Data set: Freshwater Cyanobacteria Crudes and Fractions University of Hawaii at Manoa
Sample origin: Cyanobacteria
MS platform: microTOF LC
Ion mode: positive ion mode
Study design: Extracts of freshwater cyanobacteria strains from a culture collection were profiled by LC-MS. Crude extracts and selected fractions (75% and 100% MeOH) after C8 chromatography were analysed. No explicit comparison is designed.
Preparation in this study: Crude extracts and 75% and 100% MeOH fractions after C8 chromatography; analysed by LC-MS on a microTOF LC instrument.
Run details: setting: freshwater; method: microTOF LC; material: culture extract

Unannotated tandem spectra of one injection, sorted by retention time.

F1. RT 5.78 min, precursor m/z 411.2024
274.077:22
313.275:18
346.026:17
347.178:52
347.680:16
348.167:17
359.667:15
370.891:17
371.165:100
372.168:27

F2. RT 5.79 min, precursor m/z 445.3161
365.150:5
383.156:6
392.169:2
401.170:10
401.677:2
402.171:2
410.183:2
419.180:11
437.187:4
445.317:100

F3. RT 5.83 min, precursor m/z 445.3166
365.147:27
374.153:5
383.160:25
392.167:9
401.171:43
401.670:5
419.181:45
420.186:7
437.189:23
445.314:100

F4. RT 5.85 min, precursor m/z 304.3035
212.240:34
222.973:5
235.891:4
246.994:4
251.918:5
253.915:4
254.118:4
269.924:4
272.118:4
304.303:100

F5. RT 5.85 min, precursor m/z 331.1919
203.005:12
210.872:11
213.892:11
236.871:11
245.866:11
267.917:20
272.890:20
297.687:13
308.899:11
331.190:100

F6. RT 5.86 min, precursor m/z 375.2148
247.125:12
266.105:12
275.874:11
297.995:12
317.178:56
333.160:10
335.191:100
341.180:10
354.885:12
355.040:12

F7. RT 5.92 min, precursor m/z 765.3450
227.066:12
245.074:10
300.994:13
313.269:11
527.105:8
539.316:11
577.240:36
578.243:15
595.245:9
765.346:100

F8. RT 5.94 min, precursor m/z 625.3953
393.973:5
413.979:6
455.990:4
476.000:5
477.999:8
540.008:10
558.020:5
622.034:100
623.035:26
625.398:98

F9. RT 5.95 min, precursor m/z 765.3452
227.057:12
245.069:9
263.085:8
264.974:13
527.115:10
539.328:8
577.234:32
578.243:13
595.235:16
765.344:100

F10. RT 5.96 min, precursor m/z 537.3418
271.151:2
351.242:1
377.101:1
390.286:1
397.175:2
413.178:2
415.176:1
433.195:2
451.207:2
537.343:100

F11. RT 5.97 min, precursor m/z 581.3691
278.145:5
321.381:5
390.664:5
401.171:5
406.894:5
451.201:5
453.198:5
506.151:6
579.281:6
581.365:100

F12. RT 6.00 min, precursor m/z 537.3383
204.014:13
413.172:13
415.182:38
415.279:22
431.187:12
433.204:12
434.203:16
451.200:16
535.319:12
537.341:100

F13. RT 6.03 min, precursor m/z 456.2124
391.177:35
399.175:37
399.686:38
400.188:32
413.266:39
422.018:32
429.813:28
433.201:42
453.251:100
454.263:36

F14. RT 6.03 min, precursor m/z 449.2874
156.076:12
276.998:17
314.075:19
365.146:23
383.152:17
401.165:47
419.179:52
420.181:12
446.288:22
449.291:100

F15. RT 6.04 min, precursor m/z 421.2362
221.057:11
321.146:41
322.147:7
323.146:1
331.220:1
333.178:2
351.199:4
379.161:1
415.191:2
421.235:100

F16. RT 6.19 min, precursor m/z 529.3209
287.147:4
301.084:3
331.179:4
379.171:3
443.762:4
452.818:3
479.237:4
526.303:8
527.303:4
529.322:100

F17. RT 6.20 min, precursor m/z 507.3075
397.179:7
417.192:12
433.190:13
434.200:7
435.192:6
503.359:60
504.360:100
504.801:7
505.359:26
507.307:100

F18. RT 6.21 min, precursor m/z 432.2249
209.052:27
223.076:18
227.062:74
245.074:100
263.084:32
304.104:79
313.276:31
347.176:41
351.195:20
432.227:17

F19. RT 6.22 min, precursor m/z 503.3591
379.163:8
380.171:2
397.175:10
398.176:3
415.183:16
416.190:2
433.198:16
434.197:5
451.203:6
503.358:100

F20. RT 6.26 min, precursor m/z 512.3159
156.038:5
266.150:72
267.155:9
275.156:31
293.056:13
295.196:6
347.175:7
431.286:29
431.790:17
512.317:100

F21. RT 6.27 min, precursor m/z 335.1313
217.057:5
235.070:4
252.870:3
266.146:3
271.095:5
271.949:3
279.075:4
280.061:4
297.063:11
335.128:100

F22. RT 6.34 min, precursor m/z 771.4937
235.070:1
453.374:1
609.724:1
632.132:1
685.378:2
686.409:1
721.796:1
731.286:1
768.500:3
771.493:100

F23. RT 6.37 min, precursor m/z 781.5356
282.971:3
307.109:3
439.756:3
525.167:3
525.332:3
612.636:3
777.386:3
778.378:3
779.390:4
781.537:100

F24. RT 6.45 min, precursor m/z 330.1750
208.068:15
221.927:15
233.070:25
237.903:16
240.273:100
245.114:16
260.077:19
264.900:15
272.907:17
282.221:17

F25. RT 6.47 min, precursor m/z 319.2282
222.888:9
232.905:10
251.918:10
252.090:8
259.142:10
272.149:11
273.160:8
276.096:11
299.891:11
319.230:100

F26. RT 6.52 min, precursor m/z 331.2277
162.927:8
199.073:8
233.080:7
239.094:7
240.272:87
252.019:8
254.881:10
266.854:10
280.168:8
331.228:100

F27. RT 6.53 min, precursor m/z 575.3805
305.135:2
379.680:3
407.191:11
489.577:2
517.372:10
518.374:3
519.376:3
543.245:2
572.030:3
575.380:100

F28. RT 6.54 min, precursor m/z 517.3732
251.099:4
357.205:3
393.173:7
397.726:3
411.188:5
412.200:4
429.203:10
479.810:3
515.312:14
517.373:100

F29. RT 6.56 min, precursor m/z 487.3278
261.137:5
313.264:5
319.143:21
320.141:5
399.215:5
403.178:8
421.197:5
429.322:12
485.347:5
487.327:100

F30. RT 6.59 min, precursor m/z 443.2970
211.076:12
275.108:36
304.178:10
315.036:14
385.303:12
399.062:11
400.214:12
421.191:11
441.308:17
443.301:100
